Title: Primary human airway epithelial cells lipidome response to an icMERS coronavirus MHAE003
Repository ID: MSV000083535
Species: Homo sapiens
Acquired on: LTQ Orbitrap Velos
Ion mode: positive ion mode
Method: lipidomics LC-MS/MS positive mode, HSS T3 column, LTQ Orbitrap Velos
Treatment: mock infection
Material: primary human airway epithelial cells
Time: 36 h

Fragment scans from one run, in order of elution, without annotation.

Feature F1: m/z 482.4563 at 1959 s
m_z = [171.0706, 255.1357, 268.3221, 283.2677, 287.3270, 288.3340, 296.3490, 325.2184, 335.4096, 352.2286, 356.2789, 382.4702, 383.3670, 394.4401, 395.3809, 408.3420, 409.3764, 418.4078, 419.4077, 422.3231, 423.3795, 424.4404, 426.4666, 429.4879, 434.8963, 436.4214, 437.4450, 439.4813, 446.4453, 447.4044, 450.5075, 454.4264, 463.4754, 464.4462, 465.4444, 473.7397]
intensity = [34, 32, 31, 74, 34, 87, 32, 32, 36, 45, 37, 43, 72, 37, 39, 145, 44, 32, 149, 135, 53, 100, 117, 36, 42, 89, 373, 37, 98, 172, 61, 38, 148, 999, 940, 42]

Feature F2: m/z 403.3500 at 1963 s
m_z = [175.1234, 176.1128, 216.1535, 219.2292, 220.2189, 230.2036, 240.1641, 244.1657, 246.2523, 247.2160, 248.3012, 253.2161, 254.1680, 256.2307, 257.2193, 258.2327, 272.2259, 276.2204, 286.3164, 310.3415, 342.3473, 356.3753, 366.3602, 367.3614, 383.4158, 384.3750, 385.3630, 403.3541]
intensity = [46, 36, 23, 20, 21, 21, 24, 27, 21, 21, 27, 21, 32, 20, 23, 35, 37, 28, 23, 22, 38, 49, 628, 181, 27, 999, 318, 79]

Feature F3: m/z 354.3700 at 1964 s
m_z = [95.0669, 103.0471, 151.0352, 175.0643, 191.2019, 233.1535, 243.2975, 244.2020, 282.3495, 284.2886, 294.3581, 296.3503, 299.1895, 309.3561, 312.3383, 318.3332, 326.3188, 335.6556, 336.3520, 337.2427]
intensity = [20, 447, 22, 260, 23, 103, 32, 36, 29, 20, 81, 20, 221, 95, 397, 82, 95, 31, 999, 210]

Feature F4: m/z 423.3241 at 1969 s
m_z = [99.1191, 123.0935, 137.0631, 140.1296, 155.1146, 163.1004, 177.0994, 183.2253, 237.2508, 311.2903, 321.3962, 323.3577, 335.3293, 339.3720, 347.4131, 363.4002, 364.4112, 366.3849, 367.3065, 377.4257, 381.4389, 391.3883, 395.4483, 404.4426, 405.4550, 406.4651]
intensity = [28, 23, 20, 92, 32, 22, 28, 30, 22, 22, 23, 28, 23, 30, 23, 84, 24, 29, 214, 122, 38, 44, 22, 70, 999, 62]

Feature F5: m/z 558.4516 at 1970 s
m_z = [272.2484, 355.3902, 396.4868, 403.4642, 417.3487, 419.4564, 427.5089, 442.4396, 444.4983, 446.4835, 468.5133, 469.9474, 473.3053, 474.3515, 477.5400, 481.3239, 484.5485, 485.3640, 495.4652, 498.4922, 499.4195, 500.4340, 501.3870, 502.4566, 512.5472, 513.5178, 515.5012, 522.3632, 523.4944, 526.5894, 530.5129, 539.6420, 540.5497, 541.4580, 542.2989, 549.6698]
intensity = [41, 45, 43, 53, 38, 41, 41, 45, 60, 62, 46, 67, 90, 51, 55, 41, 55, 39, 388, 147, 194, 217, 86, 162, 73, 132, 108, 68, 168, 75, 47, 173, 999, 930, 41, 68]

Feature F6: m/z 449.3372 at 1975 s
m_z = [109.0744, 123.0963, 137.1164, 149.1836, 151.1826, 165.1750, 235.2136, 277.2534, 281.2285, 305.3777, 323.3793, 327.4077, 347.3400, 365.2698, 373.3966, 375.4016, 389.4291, 391.3831, 393.2668, 403.4184, 405.4988, 407.4618, 413.4348, 417.3899, 419.3238, 421.5156, 430.5005, 431.4504, 432.4784]
intensity = [36, 52, 35, 24, 23, 28, 25, 22, 20, 31, 35, 29, 37, 30, 23, 39, 93, 305, 397, 60, 25, 22, 106, 26, 61, 83, 101, 999, 48]

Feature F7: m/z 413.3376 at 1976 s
m_z = [149.0986, 203.1626, 217.0475, 233.1463, 245.1495, 255.3139, 269.2104, 273.2623, 281.3261, 283.2575, 287.1921, 299.3465, 301.2101, 311.2953, 313.3066, 329.3587, 339.3470, 341.3241, 343.3642, 352.3627, 353.3784, 355.3827, 357.2911, 358.1503, 367.4357, 368.3967, 369.2939, 371.3852, 377.3831, 384.4132, 385.3505, 394.4681, 395.4034, 396.4257]
intensity = [21, 23, 36, 87, 155, 21, 50, 23, 22, 23, 43, 29, 119, 35, 27, 63, 31, 25, 44, 28, 43, 34, 385, 27, 60, 999, 63, 208, 45, 27, 56, 202, 451, 108]

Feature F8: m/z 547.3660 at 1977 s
m_z = [323.1987, 335.3900, 363.4112, 375.3227, 377.4327, 385.4099, 393.2631, 403.3815, 407.3693, 421.3047, 429.4911, 433.4820, 434.4057, 435.4610, 445.4081, 459.4867, 471.4959, 473.5318, 474.6716, 487.4866, 488.5162, 489.5262, 490.5830, 491.3918, 501.5291, 502.4486, 503.5726, 504.5676, 505.4694, 511.5321, 514.5471, 515.5137, 516.7024, 528.4887, 529.5337, 530.4708]
intensity = [28, 39, 128, 29, 110, 31, 30, 28, 41, 35, 38, 78, 99, 71, 30, 37, 36, 49, 34, 146, 82, 210, 72, 108, 77, 63, 31, 28, 28, 120, 135, 405, 30, 185, 999, 216]

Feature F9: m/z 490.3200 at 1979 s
m_z = [321.1243, 322.1280, 377.1870, 378.1901, 433.2482, 434.2527, 490.3130]
intensity = [167, 220, 351, 999, 24, 227, 29]

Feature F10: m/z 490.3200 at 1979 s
m_z = [377.2730, 378.3030, 433.3898, 434.3432, 434.9471, 472.5535, 473.4576]
intensity = [31, 83, 225, 999, 64, 38, 158]

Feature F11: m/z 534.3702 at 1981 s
m_z = [321.1246, 377.1873, 433.2495, 489.3124]
intensity = [51, 931, 999, 325]

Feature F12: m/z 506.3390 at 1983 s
m_z = [165.1581, 221.1986, 223.1307, 250.2966, 268.3289, 282.3340, 335.4043, 365.4034, 394.4597, 406.4656, 407.3331, 419.4385, 432.4846, 433.3181, 443.2952, 444.6880, 446.5440, 447.4616, 448.5016, 449.6703, 450.3347, 459.5191, 460.5151, 461.4920, 464.3638, 470.4521, 471.4239, 472.4544, 474.4422, 478.5392, 487.4977, 488.4771, 489.4431, 490.4186, 491.5464, 497.4570]
intensity = [20, 23, 21, 24, 32, 21, 24, 32, 62, 31, 21, 26, 25, 68, 43, 23, 111, 45, 120, 107, 114, 21, 65, 94, 42, 97, 84, 27, 57, 32, 87, 999, 272, 21, 30, 57]

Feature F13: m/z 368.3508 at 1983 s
m_z = [95.0856, 97.1013, 98.0964, 107.0857, 109.1012, 111.1169, 112.0756, 121.1013, 123.1168, 125.1322, 126.0554, 126.0913, 133.1011, 135.1168, 137.1324, 145.1010, 146.1041, 147.1168, 151.1481, 159.1169, 160.1206, 161.1322, 165.1642, 173.1326, 179.1792, 235.2421, 253.2522, 322.3469, 323.3308, 338.3429, 339.3450, 340.3575, 350.3414]
intensity = [409, 209, 51, 30, 300, 94, 22, 28, 173, 22, 20, 201, 36, 29, 75, 65, 25, 60, 36, 77, 27, 30, 27, 26, 21, 27, 93, 312, 713, 24, 20, 999, 799]

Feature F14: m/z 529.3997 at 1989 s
m_z = [205.2053, 323.2209, 335.2158, 395.3732, 417.3469, 455.5021, 465.5612, 469.4359, 471.4341, 473.3680, 474.1981, 483.4813, 492.5579, 493.6857, 494.5011, 510.6596, 511.5723, 512.5457]
intensity = [21, 23, 20, 30, 57, 30, 39, 32, 51, 999, 21, 29, 36, 74, 26, 393, 664, 34]

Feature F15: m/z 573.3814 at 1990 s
m_z = [319.3737, 320.1858, 387.4240, 405.4035, 407.3671, 409.3671, 417.3396, 435.4497, 447.1653, 459.5367, 461.1905, 470.3698, 474.5604, 496.4502, 509.0386, 511.3452, 512.3648, 514.3615, 515.4006, 516.3473, 517.4136, 522.6298, 526.5208, 527.5143, 528.5168, 530.6913, 537.5861, 538.4963, 540.5093, 541.4396, 542.7512, 554.6080, 555.5371, 556.4902, 558.4674, 564.0685]
intensity = [52, 45, 117, 86, 43, 78, 59, 42, 64, 59, 205, 44, 49, 61, 92, 83, 51, 80, 477, 156, 148, 77, 55, 80, 77, 45, 138, 109, 57, 72, 53, 327, 999, 117, 43, 158]

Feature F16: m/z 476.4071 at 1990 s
m_z = [209.1165, 235.1664, 321.3203, 337.4034, 347.4144, 364.3527, 365.3204, 419.5080, 420.2973, 441.3341, 457.4778, 458.4747, 459.3853]
intensity = [50, 25, 191, 28, 38, 999, 62, 31, 51, 47, 75, 199, 170]

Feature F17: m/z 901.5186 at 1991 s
m_z = [413.4511, 461.2744, 511.4788, 561.4097, 595.3307, 616.2729, 617.3370, 633.6729, 635.4703, 641.5951, 643.3787, 675.7233, 697.7235, 715.7708, 716.7554, 718.0692, 745.8979, 746.7523, 747.8280, 783.2064, 787.8210, 788.7883, 789.7698, 790.7352, 814.8716, 815.7731, 831.1791, 839.7445, 841.7461, 843.6178, 855.9858, 865.6768, 867.8123, 869.7838, 883.7223, 884.7004]
intensity = [27, 39, 47, 26, 35, 27, 65, 26, 47, 999, 29, 27, 26, 85, 707, 53, 33, 76, 31, 229, 74, 524, 168, 30, 71, 27, 27, 46, 46, 55, 36, 77, 30, 40, 481, 38]

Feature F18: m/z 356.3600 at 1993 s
m_z = [90.0737, 295.3453, 296.3493, 328.3773, 338.4179, 339.3482]
intensity = [128, 59, 56, 91, 999, 95]

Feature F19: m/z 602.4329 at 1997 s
m_z = [227.1972, 272.1852, 318.2126, 319.3804, 334.2624, 345.3598, 347.0736, 371.4401, 393.4437, 443.4915, 489.5359, 490.5334, 503.5639, 511.3580, 515.3380, 518.7175, 528.4510, 531.7590, 532.6268, 539.4802, 542.4670, 544.4661, 545.6164, 546.4764, 550.0630, 555.4052, 556.4636, 557.4818, 558.3813, 566.6063, 567.5916, 572.6942, 583.9220, 584.6482, 585.5822, 586.3638]
intensity = [29, 23, 41, 46, 43, 38, 21, 25, 22, 23, 115, 60, 32, 28, 999, 21, 35, 26, 35, 26, 34, 41, 34, 40, 22, 29, 28, 52, 37, 53, 36, 22, 131, 528, 225, 21]

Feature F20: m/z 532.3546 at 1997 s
m_z = [123.0733, 233.0912, 256.2739, 262.1894, 266.8826, 296.3677, 352.3585, 359.2203, 361.3105, 366.2645, 367.4452, 373.1849, 391.4472, 420.4564, 427.2776, 435.5302, 443.3599, 445.4919, 451.2475, 458.4827, 459.9333, 469.4070, 473.1888, 474.4046, 475.5029, 476.4081, 486.6630, 487.5172, 488.4144, 489.4597, 497.4855, 502.6042, 504.3921, 514.3916, 515.3436, 523.1917]
intensity = [29, 31, 36, 38, 29, 33, 41, 29, 87, 69, 30, 48, 58, 71, 29, 29, 37, 39, 48, 58, 49, 126, 130, 105, 272, 627, 44, 102, 27, 39, 127, 65, 70, 999, 324, 32]

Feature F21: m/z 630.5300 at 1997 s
m_z = [364.3095, 390.3432, 476.4692, 502.5296, 519.4535, 520.1608]
intensity = [53, 33, 171, 41, 999, 46]

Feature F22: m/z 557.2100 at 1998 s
m_z = [183.1095, 340.0203, 501.4247, 538.5983, 540.1030]
intensity = [126, 101, 25, 102, 999]

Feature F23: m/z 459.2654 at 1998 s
m_z = [137.0457, 175.0278, 197.0359, 198.0395, 291.0777, 292.0812, 347.1401, 348.1433, 403.2022, 404.2061, 442.3667]
intensity = [141, 22, 78, 34, 294, 314, 500, 999, 208, 996, 45]

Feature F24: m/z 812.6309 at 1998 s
m_z = [109.1010, 110.0210, 120.9660, 124.9995, 184.0730, 207.9977, 605.5484, 627.5333, 629.4684]
intensity = [26, 27, 169, 33, 999, 993, 265, 108, 34]

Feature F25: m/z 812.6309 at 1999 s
m_z = [184.0428, 207.9655, 298.2824, 459.4096, 515.3799, 516.3079, 605.6525, 627.6371, 628.6367, 629.6763, 653.5880, 671.5704, 710.6390, 714.7115, 725.5530, 735.5597, 753.6094, 754.6567, 768.8553, 769.7150, 778.6790, 794.6187, 795.8057]
intensity = [111, 188, 281, 46, 999, 27, 192, 355, 20, 21, 22, 73, 21, 107, 216, 23, 144, 21, 25, 31, 37, 247, 53]

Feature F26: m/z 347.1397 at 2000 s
m_z = [197.0359, 215.0465, 291.0778, 347.1404]
intensity = [163, 39, 999, 558]

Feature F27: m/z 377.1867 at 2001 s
m_z = [155.1861, 265.2240, 293.3291, 303.3745, 317.2695, 321.2302, 335.1568, 359.4277, 360.3165]
intensity = [27, 35, 60, 33, 21, 999, 22, 351, 27]

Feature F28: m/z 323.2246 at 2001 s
m_z = [85.0537, 95.0782, 97.0400, 109.1043, 111.0762, 121.1206, 123.0744, 125.1115, 137.0821, 139.1614, 151.1016, 153.1341, 155.1885, 165.2153, 167.1846, 179.1420, 183.1901, 197.2533, 211.1549, 219.1950, 221.2341, 225.2279, 226.7832, 238.2249, 239.1669, 247.3006, 249.2398, 253.2397, 263.3299, 265.2291, 267.2760, 277.3324, 287.2576, 304.3140, 305.3136, 306.2657]
intensity = [57, 78, 149, 161, 101, 34, 121, 90, 72, 35, 120, 25, 45, 115, 34, 69, 38, 26, 145, 28, 49, 44, 32, 35, 106, 48, 38, 29, 36, 166, 117, 80, 123, 81, 999, 229]

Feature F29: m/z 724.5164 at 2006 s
m_z = [153.0923, 171.0442, 196.1695, 210.1519, 255.2168, 625.5901, 626.6957, 630.6082, 664.7161, 681.6769, 705.5848, 706.6339, 707.6217]
intensity = [22, 85, 81, 999, 329, 142, 95, 471, 30, 30, 36, 108, 71]

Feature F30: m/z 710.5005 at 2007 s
m_z = [182.2183, 195.0065, 196.1370, 196.8823, 569.6543, 612.6876, 650.5394, 651.5698, 652.6495, 674.6802, 691.9042, 692.6786, 693.7000]
intensity = [32, 165, 999, 25, 65, 26, 41, 32, 39, 37, 54, 102, 42]
